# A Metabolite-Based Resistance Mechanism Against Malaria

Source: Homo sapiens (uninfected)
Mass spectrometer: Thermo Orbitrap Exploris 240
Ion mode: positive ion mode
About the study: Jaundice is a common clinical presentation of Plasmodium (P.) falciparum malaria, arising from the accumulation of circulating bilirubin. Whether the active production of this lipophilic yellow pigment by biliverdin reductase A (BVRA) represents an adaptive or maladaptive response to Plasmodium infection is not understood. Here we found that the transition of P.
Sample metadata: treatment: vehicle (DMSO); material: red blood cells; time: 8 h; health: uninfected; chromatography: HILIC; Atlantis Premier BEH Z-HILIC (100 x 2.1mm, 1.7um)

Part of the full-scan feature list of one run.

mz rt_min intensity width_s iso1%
348.310 0.76 1.8e5 5 -
325.200 0.76 1.6e5 5 -
352.305 0.76 1.5e5 6 -
688.519 0.76 1.5e5 6 31
305.268 0.76 1.4e5 5 -
540.446 0.76 1.3e5 9 -
363.310 0.76 1.2e5 6 -
289.273 0.76 1.2e5 5 -
570.457 0.76 1.1e5 9 -
732.545 0.76 9.6e4 6 -
267.172 0.76 9.0e4 6 -
616.462 0.76 8.2e4 6 -
463.189 0.76 7.4e4 5 -
392.373 0.76 7.4e4 6 -
500.263 0.76 7.0e4 6 -
452.321 0.76 6.8e4 18 -
672.524 0.76 6.5e4 6 -
306.300 0.76 6.3e4 5 -
722.507 0.76 5.7e4 7 -
441.207 0.78 4.5e5 6 24
119.083 0.78 4.2e5 6 8
119.085 0.78 4.2e5 5 8
504.275 0.78 3.3e5 6 24
438.378 0.78 3.0e5 7 26
502.279 0.78 2.7e5 5 30
397.200 0.78 2.4e5 5 25
308.279 0.78 2.4e5 6 -
295.117 0.78 2.4e5 5 -
485.244 0.78 2.2e5 6 -
500.378 0.78 2.2e5 6 -
277.201 0.78 2.0e5 6 -
458.253 0.78 2.0e5 5 -
558.420 0.78 1.8e5 5 -
171.138 0.78 1.8e5 5 -
135.080 0.78 1.8e5 6 -
359.160 0.78 1.7e5 7 -
291.253 0.78 1.5e5 6 -
476.244 0.78 1.3e5 5 -
299.139 0.78 1.2e5 6 -
108.060 0.78 1.2e5 4 -
433.199 0.78 1.1e5 6 -
440.211 0.78 1.1e5 5 -
882.458 0.78 1.1e5 4 -
301.154 0.78 1.0e5 6 -
366.321 0.78 1.0e5 5 -
498.264 0.78 1.0e5 5 -
422.383 0.78 8.4e4 6 -
364.305 0.78 8.4e4 6 -
272.258 0.78 8.0e4 5 -
222.148 0.78 8.0e4 8 -
296.258 0.78 7.4e4 9 -
524.360 0.78 7.2e4 6 -
368.264 0.78 6.7e4 11 -
426.306 0.78 6.5e4 10 -
349.294 0.78 6.4e4 5 -
108.059 0.78 6.1e4 4 -
330.264 0.78 6.0e4 6 -
280.263 0.78 5.8e4 12 -
338.341 0.78 5.5e4 9 -
392.227 0.78 5.5e4 5 -
254.102 0.80 4.1e5 7 11
457.237 0.80 4.0e5 6 -
178.086 0.80 3.8e5 4 -
387.180 0.80 3.8e5 5 22
446.253 0.80 2.8e5 6 29
479.162 0.80 2.3e5 6 25
514.315 0.80 2.3e5 6 32
135.078 0.80 2.2e5 6 -
294.227 0.80 2.1e5 8 -
208.096 0.80 2.0e5 5 -
867.370 0.80 1.3e5 4 -
115.068 0.80 1.2e5 6 -
331.128 0.80 1.2e5 7 -
544.362 0.80 1.1e5 6 -
322.258 0.80 8.8e4 7 -
158.154 0.80 7.8e4 9 -
600.425 0.80 7.1e4 4 -
344.243 0.80 6.9e4 8 -
338.253 0.80 6.8e4 10 -
514.296 0.80 6.3e4 6 -
503.310 0.80 6.1e4 6 -
440.358 0.80 6.0e4 6 -
382.279 0.80 5.6e4 9 -
442.337 0.81 2.9e5 6 25
625.178 0.81 2.8e5 8 33
255.112 0.81 2.5e5 6 -
384.295 0.81 2.5e5 7 23
499.260 0.81 2.4e5 8 -
271.107 0.81 1.4e5 5 -
389.170 0.81 1.1e5 9 -
361.175 0.81 9.9e4 6 -
367.268 0.81 8.9e4 6 -
435.212 0.81 7.1e4 6 -
293.196 0.81 7.1e4 6 -
178.122 0.81 6.9e4 8 -
391.186 0.81 6.9e4 6 -
172.169 0.81 6.7e4 8 -
483.408 0.81 5.9e4 11 -
392.218 0.83 2.5e5 5 -
82.065 0.83 2.1e5 7 -
182.154 0.83 2.0e5 4 -
480.212 0.83 1.9e5 7 -
214.180 0.83 1.7e5 6 -
629.173 0.83 1.2e5 7 61
198.112 0.83 1.1e5 7 -
657.254 0.83 1.1e5 7 -
324.238 0.83 1.0e5 6 -
369.142 0.83 9.2e4 6 -
641.259 0.83 8.4e4 8 -
421.196 0.83 6.9e4 4 -
184.097 0.84 5.1e5 4 -
80.049 0.84 4.5e5 10 -
194.081 0.84 3.6e5 7 -
272.112 0.84 3.4e5 7 -
152.070 0.84 3.1e5 5 -
481.216 0.84 1.2e5 5 -
249.169 0.84 1.2e5 4 -
116.107 0.84 1.1e5 8 -
354.285 0.84 7.6e4 6 -
242.175 0.84 7.2e4 6 -
180.065 0.84 6.7e4 6 -
448.186 0.84 6.4e4 6 -
345.144 0.86 5.6e5 5 22
375.154 0.86 4.1e5 10 25
244.190 0.86 3.4e5 4 -
226.180 0.86 2.8e5 5 12
326.253 0.86 2.8e5 5 -
479.205 0.86 1.7e5 6 -
542.249 0.86 9.4e4 6 -
478.196 0.86 8.9e4 6 -
317.149 0.86 8.3e4 7 -
256.300 0.86 7.7e4 10 -
242.284 0.86 7.1e4 9 -
172.133 0.87 4.3e5 9 -
377.170 0.87 4.0e5 6 18
540.233 0.87 2.3e5 6 32
296.243 0.87 1.7e5 5 -
200.164 0.87 1.6e5 6 -
405.165 0.87 1.4e5 6 -
395.181 0.87 1.3e5 6 -
524.202 0.87 1.2e5 6 -
316.117 0.87 1.2e5 4 -
624.170 0.87 1.1e5 7 -
440.238 0.87 1.1e5 5 -
230.175 0.87 1.0e5 6 -
186.149 0.87 9.2e4 4 -
287.139 0.87 7.9e4 6 -
246.097 0.87 7.1e4 5 -
466.197 0.87 6.1e4 8 -
599.249 0.87 5.9e4 5 -
498.223 0.87 5.7e4 4 -
270.279 0.87 5.5e4 5 -
242.102 0.89 4.6e5 4 -
450.357 0.89 4.5e5 5 30
317.113 0.89 3.7e5 4 -
448.341 0.89 3.1e5 5 27
528.233 0.89 2.7e5 5 28
254.159 0.89 2.1e5 4 -
228.123 0.89 1.8e5 5 -
409.160 0.89 1.7e5 6 -
421.160 0.89 1.3e5 5 -
629.259 0.89 1.2e5 3 -
452.373 0.89 1.2e5 6 -
496.207 0.89 1.2e5 6 -
371.100 0.89 1.1e5 5 -
454.388 0.89 1.1e5 5 -
285.123 0.89 1.0e5 5 -
508.207 0.89 9.6e4 7 -
422.228 0.89 8.9e4 5 -
558.243 0.89 8.7e4 6 -
440.373 0.89 8.3e4 5 -
377.134 0.89 7.5e4 6 -
296.206 0.89 7.5e4 5 -
155.106 0.89 6.2e4 10 -
388.342 0.89 5.8e4 4 -
268.175 0.90 4.4e5 4 -
300.289 0.90 3.8e5 5 23
494.404 0.90 2.4e5 4 43
237.169 0.90 2.3e5 5 -
355.126 0.90 2.1e5 5 -
378.202 0.90 2.0e5 5 -
344.315 0.90 1.9e5 4 -
494.191 0.90 1.7e5 5 -
407.181 0.90 1.3e5 7 -
198.149 0.90 1.2e5 5 -
240.086 0.90 1.2e5 8 -
370.243 0.90 1.1e5 4 -
216.159 0.90 1.0e5 5 -
390.357 0.90 9.2e4 4 -
403.149 0.90 8.8e4 4 -
538.430 0.90 8.6e4 4 -
342.212 0.90 8.3e4 6 -
318.191 0.90 5.7e4 12 -
422.326 0.92 5.5e5 4 27
346.331 0.92 3.1e5 4 -
512.202 0.92 1.6e5 5 -
244.118 0.92 1.6e5 9 -
480.176 0.92 9.1e4 6 -
302.305 0.93 4.4e5 4 -
391.149 0.93 4.3e5 4 -
209.138 0.93 4.0e5 4 -
370.294 0.93 3.9e5 4 -
608.384 0.93 3.4e5 4 -
438.321 0.93 3.2e5 3 -
442.352 0.93 2.9e5 3 -
298.186 0.93 2.1e5 7 -
652.410 0.93 2.0e5 3 -
238.164 0.93 1.7e5 5 -
215.125 0.93 7.4e4 6 -
316.211 0.95 5.2e5 4 -
258.097 0.95 5.1e5 5 -
170.117 0.95 3.2e5 4 -
186.221 0.95 3.1e5 6 -
282.191 0.95 3.1e5 5 -
347.123 0.95 3.1e5 5 -
125.107 0.95 3.0e5 6 -
363.154 0.95 2.8e5 6 -
314.180 0.95 2.2e5 4 -
214.107 0.95 2.0e5 6 -
122.096 0.95 2.0e5 6 -
200.091 0.95 1.8e5 5 -
188.128 0.95 1.7e5 4 -
328.232 0.95 1.3e5 7 -
258.170 0.95 1.3e5 9 -
891.118 0.96 5.1e5 3 -
797.370 0.96 5.1e5 4 -
841.667 0.96 4.7e5 4 -
233.078 0.96 3.5e5 6 -
243.279 0.96 3.3e5 3 -
185.983 0.96 3.2e5 6 -
186.981 0.96 3.1e5 6 -
799.211 0.96 2.4e5 3 -
167.012 0.96 2.3e5 4 -
192.976 0.96 2.2e5 3 -
891.177 0.96 2.1e5 3 -
181.988 0.96 1.8e5 5 -
302.196 0.96 1.5e5 10 -
182.985 0.96 1.4e5 6 -
217.104 0.98 5.2e5 6 -
194.117 0.98 4.8e5 9 -
151.096 0.98 2.4e5 20 -
799.369 0.98 1.9e5 4 -
799.422 0.98 1.5e5 4 -
118.122 0.98 9.3e4 5 -
115.086 0.98 6.9e4 21 -
97.076 0.99 2.5e5 13 -
100.112 0.99 2.3e5 14 -
131.118 0.99 1.4e5 16 -
173.078 0.99 1.4e5 17 -
261.111 0.99 7.9e4 4 -
118.086 1.01 3.2e5 20 -
90.091 1.01 1.4e5 20 -
243.183 1.01 8.6e4 5 -
69.045 1.01 5.8e4 12 -
73.076 1.01 5.7e4 8 -
284.206 1.03 1.8e5 18 -
202.142 1.03 1.0e5 12 -
168.123 1.03 6.8e4 19 -
70.065 1.03 5.7e4 31 -
284.187 1.04 1.6e5 10 -
116.107 1.04 5.6e4 25 -
79.021 1.06 3.8e5 3 -
460.269 1.06 2.0e5 11 30
388.316 1.07 7.0e4 26 -
232.154 1.10 8.5e4 15 -
150.055 1.12 3.7e5 15 -
374.301 1.12 5.5e4 18 -
196.154 1.17 7.3e4 16 -
375.321 1.20 2.7e5 21 24
113.107 1.20 2.7e5 25 -
139.123 1.20 1.6e5 25 -
74.098 1.20 6.2e4 5 -
88.075 1.21 2.9e5 55 -
115.123 1.24 1.6e5 25 -
175.086 1.24 1.2e5 20 -
74.060 1.27 7.0e4 88 -
97.039 1.31 4.0e5 11 5
708.510 1.32 3.8e5 21 -
343.331 1.32 8.8e4 24 24
364.342 1.34 1.0e5 42 -
256.300 1.34 5.8e4 17 -
228.268 1.35 1.0e5 18 -
310.222 1.35 7.9e4 7 -
144.982 1.37 2.0e5 19 -
709.514 1.37 1.9e5 21 28
253.263 1.37 1.2e5 19 22
279.093 1.37 5.5e4 28 -
198.076 1.38 2.9e5 4 -
388.253 1.38 1.7e5 15 18
432.280 1.38 1.3e5 16 -
394.352 1.38 1.3e5 156 -
146.980 1.38 9.5e4 14 -
352.232 1.38 7.7e4 25 -
386.326 1.40 5.2e5 4 -
398.326 1.40 4.7e5 4 -
414.357 1.40 3.8e5 4 -
212.091 1.40 3.7e5 6 10
318.300 1.40 3.7e5 4 20
170.117 1.40 3.6e5 5 -
344.227 1.40 3.0e5 12 13
654.131 1.40 2.6e5 4 41
188.128 1.40 2.3e5 5 -
393.165 1.40 2.2e5 6 19
283.175 1.40 2.1e5 11 15
287.080 1.40 2.0e5 138 13
328.232 1.40 1.7e5 11 15
79.020 1.40 1.3e5 17 -
210.110 1.40 1.3e5 3 -
422.326 1.40 1.2e5 4 -
528.233 1.40 9.1e4 4 -
450.357 1.40 6.5e4 4 -
233.186 1.40 5.6e4 5 -
663.452 1.40 5.5e4 32 -
391.149 1.41 3.3e5 7 22
167.154 1.41 2.9e5 6 -
440.336 1.41 2.6e5 3 -
315.133 1.41 2.2e5 5 -
619.162 1.41 1.9e5 8 35
261.130 1.41 1.9e5 3 -
277.104 1.41 1.2e5 9 -
370.295 1.41 1.1e5 3 -
344.279 1.41 9.3e4 3 -
214.253 1.41 8.1e4 12 -
316.248 1.41 6.1e4 3 -
296.206 1.41 5.8e4 5 -
347.123 1.41 5.6e4 5 -
182.190 1.43 1.0e5 9 -
456.331 1.43 9.9e4 4 -
230.247 1.43 7.8e4 6 -
496.420 1.43 7.7e4 207 -
328.213 1.43 6.3e4 8 -
217.104 1.44 1.9e5 5 -
284.187 1.44 1.8e5 5 -
233.078 1.44 1.4e5 5 -
194.117 1.44 1.3e5 11 -
722.118 1.44 6.3e4 39 -
89.059 1.44 6.0e4 8 -
177.112 1.44 5.6e4 6 -
68.576 1.46 4.7e5 4 -
212.149 1.46 2.0e5 6 -
298.186 1.46 7.5e4 11 -
133.086 1.46 6.5e4 6 -
114.066 1.47 2.5e5 67 -
697.210 1.47 1.5e5 6 51
690.109 1.47 1.2e5 41 41
336.310 1.47 9.6e4 161 -
188.201 1.47 9.3e4 6 -
735.270 1.47 7.3e4 10 62
246.242 1.47 5.9e4 6 -
341.243 1.49 1.3e5 10 20
526.431 1.49 1.1e5 266 34
476.306 1.49 1.1e5 15 -
556.441 1.49 9.0e4 27 -
520.332 1.49 7.0e4 15 -
408.368 1.50 1.3e5 26 -
288.216 1.50 1.3e5 5 -
380.337 1.50 1.2e5 150 33
512.415 1.50 1.1e5 86 32
309.227 1.50 9.0e4 156 -
262.237 1.50 7.6e4 4 -
614.482 1.50 6.5e4 31 -
600.467 1.50 5.6e4 29 -
186.221 1.52 4.3e5 9 11
661.234 1.52 4.0e5 6 27
363.118 1.52 2.8e5 5 -
90.055 1.52 2.0e5 124 -
617.212 1.52 1.7e5 11 -
68.243 1.52 1.5e5 11 -
438.378 1.52 1.5e5 225 -
424.363 1.52 1.3e5 228 -
468.389 1.52 1.2e5 236 -
655.207 1.52 1.2e5 8 48
661.174 1.52 1.2e5 15 50
360.362 1.52 1.1e5 218 -
452.394 1.52 1.0e5 91 34
705.243 1.52 9.7e4 7 41
570.457 1.52 9.5e4 73 39
803.296 1.52 8.9e4 6 59
540.446 1.52 7.7e4 27 -
392.373 1.52 5.6e4 21 -
201.138 1.54 4.2e5 5 -
76.039 1.54 3.6e5 10 -
286.201 1.54 3.4e5 4 -
669.178 1.54 2.8e5 9 43
68.687 1.54 1.6e5 11 -
686.169 1.54 1.4e5 14 -
154.045 1.54 1.3e5 11 -
407.144 1.54 1.3e5 5 -
675.212 1.54 1.2e5 12 38
94.065 1.54 8.7e4 6 -
674.216 1.54 7.4e4 6 -
218.211 1.55 5.1e5 3 -
859.249 1.55 4.9e5 3 -
63.998 1.55 4.3e5 3 -
61.011 1.55 4.0e5 4 -
139.123 1.55 3.7e5 4 -
202.142 1.55 3.6e5 6 -
77.133 1.55 3.6e5 5 -
301.118 1.55 3.5e5 5 -
202.180 1.55 3.5e5 3 -
